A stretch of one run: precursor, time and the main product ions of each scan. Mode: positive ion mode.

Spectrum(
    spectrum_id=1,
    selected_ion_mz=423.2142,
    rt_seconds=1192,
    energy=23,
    mz=np.array([423.2138, 228.9685, 89.0597, 133.0854, 363.7903, 219.1945, 108.9249, 223.7742, 73.8776, 140.1480]),
    intensity=np.array([100, 2, 1, 1, 1, 1, 1, 1, 1, 1])
)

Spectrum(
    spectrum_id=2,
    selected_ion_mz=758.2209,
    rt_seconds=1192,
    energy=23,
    mz=np.array([299.0617, 503.1072, 429.0883, 355.0703, 415.0370, 281.0509, 359.0295, 221.0843, 239.0954, 225.0436, 341.0184, 149.0451, 758.2165, 228.9701, 202.0890, 295.1042, 228.9575, 167.0557]),
    intensity=np.array([100, 72, 63, 54, 50, 41, 30, 25, 21, 17, 16, 16, 12, 11, 9, 8, 6, 6])
)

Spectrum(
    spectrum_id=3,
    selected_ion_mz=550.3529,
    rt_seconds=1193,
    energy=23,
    mz=np.array([228.9606, 74.0701, 131.0782, 225.0893, 70.9040, 60.0749, 266.2207, 247.7942, 156.1260]),
    intensity=np.array([100, 90, 89, 87, 83, 83, 81, 79, 74])
)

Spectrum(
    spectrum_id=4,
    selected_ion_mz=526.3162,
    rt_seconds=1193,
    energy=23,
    mz=np.array([441.2244, 107.9669, 327.2010, 442.2280, 114.9848, 420.2123, 325.1493]),
    intensity=np.array([100, 17, 13, 7, 6, 6, 5])
)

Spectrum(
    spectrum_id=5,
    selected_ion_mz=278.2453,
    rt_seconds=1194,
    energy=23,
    mz=np.array([278.2462, 128.8953, 121.8481, 276.3448, 87.8873]),
    intensity=np.array([100, 14, 13, 13, 12])
)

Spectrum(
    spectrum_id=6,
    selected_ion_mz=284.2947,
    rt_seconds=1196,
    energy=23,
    mz=np.array([284.2946, 202.0778]),
    intensity=np.array([100, 1])
)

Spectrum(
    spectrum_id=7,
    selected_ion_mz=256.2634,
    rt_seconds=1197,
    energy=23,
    mz=np.array([256.2633]),
    intensity=np.array([100])
)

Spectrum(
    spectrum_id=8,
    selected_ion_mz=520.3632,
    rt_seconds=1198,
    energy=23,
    mz=np.array([202.0784, 228.9672, 284.9107, 260.0161, 94.9909, 201.9500, 409.0532, 249.3153]),
    intensity=np.array([100, 42, 25, 20, 18, 18, 18, 17])
)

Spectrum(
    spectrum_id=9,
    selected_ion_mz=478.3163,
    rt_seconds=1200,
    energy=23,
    mz=np.array([228.9613, 457.6062, 75.5249, 63.4674, 282.9123, 194.4726, 70.8262, 242.3759, 232.5917, 53.5548, 119.3986, 72.7501, 231.0877, 51.8628]),
    intensity=np.array([100, 51, 51, 50, 50, 48, 48, 47, 46, 46, 44, 43, 42, 42])
)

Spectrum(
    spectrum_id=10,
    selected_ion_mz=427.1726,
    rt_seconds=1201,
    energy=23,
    mz=np.array([427.1724, 228.9664, 57.0699, 80.0891, 127.1116, 97.9082, 90.0475, 206.2281, 90.9767]),
    intensity=np.array([100, 3, 2, 2, 1, 1, 1, 1, 1])
)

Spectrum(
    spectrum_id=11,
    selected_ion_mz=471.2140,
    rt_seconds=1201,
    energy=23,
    mz=np.array([471.2137, 237.1336, 405.3196]),
    intensity=np.array([100, 3, 3])
)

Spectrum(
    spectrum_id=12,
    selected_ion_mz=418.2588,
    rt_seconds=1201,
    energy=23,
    mz=np.array([228.9668, 202.0657, 418.2605, 331.1074, 73.0305, 125.8946, 312.3179, 145.1603, 177.2303]),
    intensity=np.array([100, 83, 71, 44, 44, 44, 42, 42, 41])
)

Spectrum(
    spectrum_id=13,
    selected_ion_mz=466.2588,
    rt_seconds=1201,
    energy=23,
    mz=np.array([381.1670, 228.9668, 202.0658, 107.9670, 51.0555, 407.1823, 121.0104, 62.0944]),
    intensity=np.array([100, 77, 62, 58, 53, 48, 45, 37])
)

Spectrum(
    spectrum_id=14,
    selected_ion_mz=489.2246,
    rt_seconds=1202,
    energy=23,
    mz=np.array([489.2242, 228.9655, 433.2499, 377.1863]),
    intensity=np.array([100, 1, 1, 1])
)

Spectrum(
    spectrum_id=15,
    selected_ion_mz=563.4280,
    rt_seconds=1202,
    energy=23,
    mz=np.array([563.4274, 228.9680]),
    intensity=np.array([100, 1])
)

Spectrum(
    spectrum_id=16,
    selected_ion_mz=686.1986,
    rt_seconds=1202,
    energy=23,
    mz=np.array([431.0865, 429.0880, 355.0694, 357.0677, 430.0887, 359.0287, 356.0697, 686.2015, 361.0264, 360.0293, 202.0891, 239.0955, 343.0156, 221.0849, 308.8196, 639.9985, 120.0112, 426.1928]),
    intensity=np.array([100, 52, 38, 36, 32, 23, 19, 18, 16, 14, 13, 12, 11, 10, 8, 8, 8, 7])
)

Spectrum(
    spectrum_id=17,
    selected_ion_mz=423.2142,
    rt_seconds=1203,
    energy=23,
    mz=np.array([423.2137, 228.9612, 363.7895, 133.0860, 78.0360, 114.1258, 103.1051, 228.0571, 71.0857, 145.8920]),
    intensity=np.array([100, 2, 1, 1, 1, 1, 1, 1, 1, 1])
)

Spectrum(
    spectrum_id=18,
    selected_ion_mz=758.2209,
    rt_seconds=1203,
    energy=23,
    mz=np.array([299.0619, 429.0885, 503.1075, 281.0508, 355.0697, 359.0288, 415.0364, 221.0847, 239.0949, 228.9683, 341.0186, 149.0448, 295.1042, 202.0890, 225.0429, 758.2191, 167.0552, 547.3800]),
    intensity=np.array([100, 69, 56, 54, 50, 39, 37, 27, 25, 18, 15, 12, 10, 9, 7, 7, 6, 5])
)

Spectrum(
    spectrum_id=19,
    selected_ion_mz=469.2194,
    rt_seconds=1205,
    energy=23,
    mz=np.array([469.2192, 259.7094, 114.8888, 80.9843, 286.3464, 108.0574]),
    intensity=np.array([100, 2, 2, 2, 2, 2])
)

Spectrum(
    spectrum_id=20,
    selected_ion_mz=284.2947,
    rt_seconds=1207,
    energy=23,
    mz=np.array([284.2944]),
    intensity=np.array([100])
)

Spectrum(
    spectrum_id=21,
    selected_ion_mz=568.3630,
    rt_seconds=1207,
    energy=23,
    mz=np.array([483.2714, 228.9643, 394.7329, 63.0344, 527.0162, 433.7837, 160.9795, 102.9290, 150.1655, 169.8379, 78.9728]),
    intensity=np.array([100, 34, 14, 12, 12, 11, 10, 10, 10, 10, 10])
)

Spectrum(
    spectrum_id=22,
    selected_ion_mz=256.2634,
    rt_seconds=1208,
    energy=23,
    mz=np.array([256.2632, 256.1866]),
    intensity=np.array([100, 1])
)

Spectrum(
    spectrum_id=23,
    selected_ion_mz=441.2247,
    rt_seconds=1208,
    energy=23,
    mz=np.array([441.2241, 441.1920, 441.2979]),
    intensity=np.array([100, 4, 3])
)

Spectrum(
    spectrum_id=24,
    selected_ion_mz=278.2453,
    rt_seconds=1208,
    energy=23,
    mz=np.array([278.2455, 202.0890, 200.1611, 111.0918, 199.2425, 93.0521, 62.9003]),
    intensity=np.array([100, 23, 15, 14, 14, 12, 12])
)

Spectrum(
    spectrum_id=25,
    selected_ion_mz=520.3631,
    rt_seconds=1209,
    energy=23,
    mz=np.array([228.9646, 504.1548, 130.0466, 387.2403, 296.3243, 271.3175, 55.9609]),
    intensity=np.array([100, 37, 31, 30, 30, 29, 29])
)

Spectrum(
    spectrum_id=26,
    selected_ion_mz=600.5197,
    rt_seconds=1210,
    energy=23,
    mz=np.array([400.1414, 280.0971, 87.9097, 107.0218, 233.7743, 89.0597, 561.2302, 166.0603, 228.1653, 182.0253]),
    intensity=np.array([100, 94, 88, 88, 86, 86, 86, 84, 80, 74])
)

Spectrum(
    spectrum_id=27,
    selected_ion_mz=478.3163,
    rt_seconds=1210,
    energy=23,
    mz=np.array([228.9648, 66.0970, 346.2459, 147.1300, 102.0034, 351.2394]),
    intensity=np.array([100, 52, 52, 51, 50, 46])
)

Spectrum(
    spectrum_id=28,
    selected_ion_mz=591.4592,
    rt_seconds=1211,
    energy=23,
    mz=np.array([591.4585]),
    intensity=np.array([100])
)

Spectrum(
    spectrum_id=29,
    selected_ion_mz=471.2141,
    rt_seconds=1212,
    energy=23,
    mz=np.array([471.2142, 202.0778, 145.0710, 228.9661, 120.0519, 326.8521]),
    intensity=np.array([100, 9, 2, 2, 1, 1])
)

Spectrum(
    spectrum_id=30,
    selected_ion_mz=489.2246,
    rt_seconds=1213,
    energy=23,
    mz=np.array([489.2246, 202.0779, 433.2501, 228.9670, 377.1867, 276.0983, 418.9955]),
    intensity=np.array([100, 2, 1, 1, 1, 1, 1])
)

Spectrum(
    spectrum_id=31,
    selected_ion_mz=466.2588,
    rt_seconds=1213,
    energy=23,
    mz=np.array([202.0778, 107.9670, 381.1672, 228.9662, 464.7090, 75.0392, 131.8919, 182.8940, 106.0545, 329.3322, 320.2527, 242.2558, 117.8426]),
    intensity=np.array([100, 30, 28, 25, 18, 17, 17, 17, 16, 16, 16, 16, 15])
)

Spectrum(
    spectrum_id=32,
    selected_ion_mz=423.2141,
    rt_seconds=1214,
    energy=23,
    mz=np.array([423.2142, 202.0778, 228.9674, 89.0599, 363.7890, 320.0330, 117.9232, 317.8909, 65.9043, 197.1941]),
    intensity=np.array([100, 4, 2, 1, 1, 1, 1, 1, 1, 1])
)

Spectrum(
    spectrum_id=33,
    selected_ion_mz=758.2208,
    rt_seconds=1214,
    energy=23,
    mz=np.array([299.0617, 429.0891, 503.1083, 415.0362, 281.0508, 355.0699, 359.0291, 202.0784, 221.0851, 341.0184, 149.0452, 239.0953, 225.0435, 228.9678, 758.2249, 167.0557, 295.1028, 488.1812]),
    intensity=np.array([100, 74, 70, 48, 46, 46, 34, 23, 20, 18, 17, 16, 16, 16, 10, 10, 7, 7])
)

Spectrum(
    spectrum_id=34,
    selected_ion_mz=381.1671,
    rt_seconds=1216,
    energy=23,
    mz=np.array([381.1671, 228.9624]),
    intensity=np.array([100, 1])
)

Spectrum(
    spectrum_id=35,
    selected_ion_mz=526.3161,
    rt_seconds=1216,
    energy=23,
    mz=np.array([441.2243, 228.9619, 107.9667, 442.2266, 255.2187, 97.0792, 468.7051, 83.9885]),
    intensity=np.array([100, 17, 10, 8, 8, 7, 6, 6])
)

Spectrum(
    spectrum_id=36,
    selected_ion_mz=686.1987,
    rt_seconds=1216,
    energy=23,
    mz=np.array([431.0866, 429.0889, 430.0893, 357.0687, 359.0284, 355.0692, 361.0262, 356.0693, 360.0297, 299.0621, 342.0197, 561.6895, 93.0873, 225.0424, 83.0207, 301.0578, 344.8049]),
    intensity=np.array([100, 44, 29, 23, 22, 20, 17, 14, 11, 7, 7, 7, 6, 6, 6, 6, 5])
)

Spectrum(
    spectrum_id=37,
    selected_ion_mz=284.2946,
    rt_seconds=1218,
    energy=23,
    mz=np.array([284.2946]),
    intensity=np.array([100])
)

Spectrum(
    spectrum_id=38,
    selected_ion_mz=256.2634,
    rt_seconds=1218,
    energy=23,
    mz=np.array([256.2631]),
    intensity=np.array([100])
)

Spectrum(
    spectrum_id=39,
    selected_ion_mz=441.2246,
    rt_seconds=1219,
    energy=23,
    mz=np.array([441.2244, 441.1913, 441.2981]),
    intensity=np.array([100, 5, 3])
)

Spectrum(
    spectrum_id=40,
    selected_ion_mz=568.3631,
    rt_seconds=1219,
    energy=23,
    mz=np.array([483.2720, 228.9664, 202.0658, 455.1208, 393.8422, 304.3304, 203.9042, 278.7606]),
    intensity=np.array([100, 47, 20, 13, 13, 12, 12, 11])
)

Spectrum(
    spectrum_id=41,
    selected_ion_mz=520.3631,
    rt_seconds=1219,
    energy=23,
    mz=np.array([228.9632, 424.0563, 466.1763, 219.9333, 68.9350]),
    intensity=np.array([100, 61, 54, 51, 47])
)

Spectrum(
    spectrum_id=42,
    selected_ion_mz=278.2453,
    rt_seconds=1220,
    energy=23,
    mz=np.array([278.2459, 142.6926, 189.4143, 81.1895, 117.3459, 52.8605, 112.4674, 159.0715, 111.5282, 145.5117]),
    intensity=np.array([100, 14, 13, 13, 12, 12, 12, 12, 12, 11])
)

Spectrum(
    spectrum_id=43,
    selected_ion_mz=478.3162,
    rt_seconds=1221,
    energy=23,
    mz=np.array([228.9627, 319.3468, 172.8048, 235.7283, 296.2426, 145.9053, 243.2523, 172.9220, 391.6873]),
    intensity=np.array([100, 63, 63, 61, 61, 60, 60, 59, 55])
)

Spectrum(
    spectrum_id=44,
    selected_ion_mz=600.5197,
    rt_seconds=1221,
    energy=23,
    mz=np.array([89.0600, 228.9686, 462.4271, 436.4330, 83.9780, 78.8935, 67.8794, 423.6843, 366.1634, 461.2278]),
    intensity=np.array([100, 95, 73, 72, 71, 68, 67, 65, 65, 65])
)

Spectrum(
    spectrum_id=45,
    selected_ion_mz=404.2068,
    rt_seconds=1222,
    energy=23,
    mz=np.array([228.9586, 228.9725, 404.2095, 388.8751, 247.0366, 56.9979, 267.0095, 347.1649, 288.7818, 140.1797, 253.0410]),
    intensity=np.array([100, 81, 61, 53, 50, 48, 47, 46, 44, 43, 40])
)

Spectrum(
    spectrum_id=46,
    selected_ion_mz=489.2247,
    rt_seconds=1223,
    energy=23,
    mz=np.array([489.2243, 433.2504, 377.1871, 228.9667, 202.0656]),
    intensity=np.array([100, 2, 1, 1, 1])
)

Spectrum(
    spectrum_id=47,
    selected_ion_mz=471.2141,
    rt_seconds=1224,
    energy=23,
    mz=np.array([471.2141, 202.0657, 237.1336, 326.3538, 397.0176, 228.9594, 55.9735, 234.2947]),
    intensity=np.array([100, 3, 2, 2, 2, 1, 1, 1])
)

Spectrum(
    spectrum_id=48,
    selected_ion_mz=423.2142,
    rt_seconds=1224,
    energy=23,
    mz=np.array([423.2138, 228.9671, 89.0596, 363.7878, 381.8029, 160.0765, 128.9540, 99.0124, 94.8986]),
    intensity=np.array([100, 2, 1, 1, 1, 1, 1, 1, 1])
)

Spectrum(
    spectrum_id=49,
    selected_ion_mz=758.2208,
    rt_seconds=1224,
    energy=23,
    mz=np.array([299.0616, 429.0886, 281.0514, 415.0369, 503.1074, 359.0283, 355.0700, 221.0850, 239.0957, 341.0184, 149.0451, 758.2169, 228.9672, 167.0555, 202.0890, 475.0037, 225.0435, 295.1044]),
    intensity=np.array([100, 72, 68, 62, 55, 52, 48, 22, 18, 18, 17, 14, 10, 10, 9, 8, 8, 7])
)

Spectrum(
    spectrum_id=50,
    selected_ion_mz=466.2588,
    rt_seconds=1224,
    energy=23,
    mz=np.array([228.9655, 107.9669, 381.1676, 108.0902, 88.9681, 257.0612, 381.3419, 150.8317, 286.7280, 293.6991, 206.9009, 276.2649, 235.7847]),
    intensity=np.array([100, 56, 40, 39, 38, 36, 35, 35, 34, 33, 32, 31, 30])
)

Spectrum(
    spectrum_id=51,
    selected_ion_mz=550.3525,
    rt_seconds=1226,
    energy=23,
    mz=np.array([228.9660, 423.1297, 131.1459, 135.0486]),
    intensity=np.array([100, 85, 83, 80])
)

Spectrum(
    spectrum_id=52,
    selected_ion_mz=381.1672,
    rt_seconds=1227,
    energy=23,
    mz=np.array([381.1669, 228.9615]),
    intensity=np.array([100, 1])
)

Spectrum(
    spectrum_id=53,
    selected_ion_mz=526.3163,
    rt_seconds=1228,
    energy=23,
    mz=np.array([441.2247, 202.0777, 327.2019, 107.9671, 133.0863, 426.6911, 228.9655, 259.1169, 191.9766, 414.4840, 420.2134, 231.7514, 444.9236, 320.8941]),
    intensity=np.array([100, 32, 14, 12, 8, 8, 8, 8, 7, 7, 7, 6, 6, 6])
)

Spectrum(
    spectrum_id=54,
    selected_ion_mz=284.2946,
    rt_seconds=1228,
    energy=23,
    mz=np.array([284.2946]),
    intensity=np.array([100])
)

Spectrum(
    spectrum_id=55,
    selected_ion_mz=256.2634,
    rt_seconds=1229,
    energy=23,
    mz=np.array([256.2633]),
    intensity=np.array([100])
)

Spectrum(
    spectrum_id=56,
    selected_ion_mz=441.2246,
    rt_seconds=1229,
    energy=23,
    mz=np.array([441.2246, 202.0780, 228.9635]),
    intensity=np.array([100, 1, 1])
)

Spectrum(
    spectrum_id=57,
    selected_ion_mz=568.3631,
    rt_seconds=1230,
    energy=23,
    mz=np.array([483.2711, 228.9637, 478.8335, 401.8529, 251.7447, 103.9253, 71.9424]),
    intensity=np.array([100, 27, 14, 13, 12, 11, 11])
)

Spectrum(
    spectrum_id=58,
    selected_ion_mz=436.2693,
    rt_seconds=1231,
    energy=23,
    mz=np.array([228.9638, 65.5644, 73.5863, 84.4161, 152.0188, 209.4182, 146.6349, 176.2733, 131.3624, 206.6443, 152.8000, 147.7372]),
    intensity=np.array([100, 53, 51, 45, 42, 41, 41, 41, 40, 39, 38, 36])
)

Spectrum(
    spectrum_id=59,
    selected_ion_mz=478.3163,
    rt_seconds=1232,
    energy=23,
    mz=np.array([228.9635, 471.3093, 94.8742, 470.9661, 126.9787, 248.7441]),
    intensity=np.array([100, 34, 33, 32, 30, 29])
)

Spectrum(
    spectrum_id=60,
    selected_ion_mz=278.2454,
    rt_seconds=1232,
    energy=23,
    mz=np.array([278.2455, 115.8777, 194.0212, 89.0279]),
    intensity=np.array([100, 16, 15, 15])
)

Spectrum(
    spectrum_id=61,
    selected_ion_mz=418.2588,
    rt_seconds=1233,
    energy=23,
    mz=np.array([228.9696, 121.0819, 210.1273, 59.0598]),
    intensity=np.array([100, 75, 68, 66])
)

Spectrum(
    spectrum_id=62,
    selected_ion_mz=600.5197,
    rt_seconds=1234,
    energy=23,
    mz=np.array([202.0657, 89.0598, 119.9381, 527.0631, 485.4501, 100.1052, 106.9803, 576.6687, 89.9811, 100.9919]),
    intensity=np.array([100, 69, 65, 61, 60, 57, 56, 53, 51, 49])
)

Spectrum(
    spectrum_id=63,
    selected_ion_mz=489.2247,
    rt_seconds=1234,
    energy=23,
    mz=np.array([489.2242, 377.1867, 433.2495, 228.9660]),
    intensity=np.array([100, 1, 1, 1])
)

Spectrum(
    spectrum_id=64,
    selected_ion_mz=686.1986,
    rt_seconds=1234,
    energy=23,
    mz=np.array([431.0869, 429.0883, 430.0887, 357.0685, 355.0704, 361.0270, 359.0288, 356.0695, 202.0657, 686.2028, 221.0853, 360.0309, 343.0159, 452.8800, 215.7664, 223.0813, 179.1625, 341.0188]),
    intensity=np.array([100, 46, 42, 34, 32, 30, 23, 19, 14, 13, 13, 12, 10, 9, 8, 8, 8, 8])
)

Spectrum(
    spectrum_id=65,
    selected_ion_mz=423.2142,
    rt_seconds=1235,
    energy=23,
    mz=np.array([423.2139, 363.7893, 89.0596, 228.9592, 228.9728, 133.0858, 182.1997, 294.8933]),
    intensity=np.array([100, 1, 1, 1, 1, 1, 1, 1])
)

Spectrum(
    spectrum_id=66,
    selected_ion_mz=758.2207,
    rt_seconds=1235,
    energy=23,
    mz=np.array([299.0616, 429.0883, 503.1075, 415.0362, 355.0696, 281.0505, 359.0285, 221.0847, 341.0195, 239.0951, 225.0434, 149.0453, 228.9635, 758.2190, 295.1028, 146.9942, 595.1068, 509.2356]),
    intensity=np.array([100, 71, 62, 57, 54, 53, 34, 23, 18, 18, 15, 14, 12, 10, 9, 6, 6, 6])
)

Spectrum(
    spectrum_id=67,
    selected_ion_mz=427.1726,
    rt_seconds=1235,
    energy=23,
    mz=np.array([427.1726, 228.9720, 228.9571, 81.0700, 156.1464, 378.9066, 155.1436, 250.9516, 219.1138]),
    intensity=np.array([100, 3, 3, 2, 2, 1, 1, 1, 1])
)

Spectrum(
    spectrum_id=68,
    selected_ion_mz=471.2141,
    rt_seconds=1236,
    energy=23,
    mz=np.array([471.2141, 228.9679, 202.0657, 237.1332, 274.8777, 60.9495]),
    intensity=np.array([100, 3, 2, 2, 1, 1])
)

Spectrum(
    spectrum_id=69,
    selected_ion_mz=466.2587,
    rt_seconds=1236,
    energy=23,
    mz=np.array([107.9668, 381.1663, 397.4903, 171.7975, 347.1618, 187.7765, 73.0305]),
    intensity=np.array([100, 91, 75, 72, 69, 61, 61])
)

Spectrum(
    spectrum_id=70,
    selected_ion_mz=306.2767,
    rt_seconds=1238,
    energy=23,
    mz=np.array([306.2755, 228.9720, 51.8942, 162.0157]),
    intensity=np.array([100, 18, 12, 12])
)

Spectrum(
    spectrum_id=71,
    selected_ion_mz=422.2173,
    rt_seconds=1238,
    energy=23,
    mz=np.array([363.7913, 106.1073, 225.8121, 107.8504, 326.1269, 306.0576]),
    intensity=np.array([100, 89, 77, 76, 70, 70])
)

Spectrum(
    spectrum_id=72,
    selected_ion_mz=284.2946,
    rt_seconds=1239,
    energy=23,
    mz=np.array([284.2946]),
    intensity=np.array([100])
)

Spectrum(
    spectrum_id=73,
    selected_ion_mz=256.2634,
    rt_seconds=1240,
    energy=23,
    mz=np.array([256.2631]),
    intensity=np.array([100])
)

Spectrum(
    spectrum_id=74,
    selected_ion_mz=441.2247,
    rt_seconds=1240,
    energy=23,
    mz=np.array([441.2243, 441.2972]),
    intensity=np.array([100, 4])
)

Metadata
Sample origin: Homo sapiens
Instrument: Thermo Orbitrap Exploris 240
Time: 24 hours post infection
Treatment: mock infection
Material: cultured fibroblast cells
Strain: HFF-hTERT fibroblasts
Sample: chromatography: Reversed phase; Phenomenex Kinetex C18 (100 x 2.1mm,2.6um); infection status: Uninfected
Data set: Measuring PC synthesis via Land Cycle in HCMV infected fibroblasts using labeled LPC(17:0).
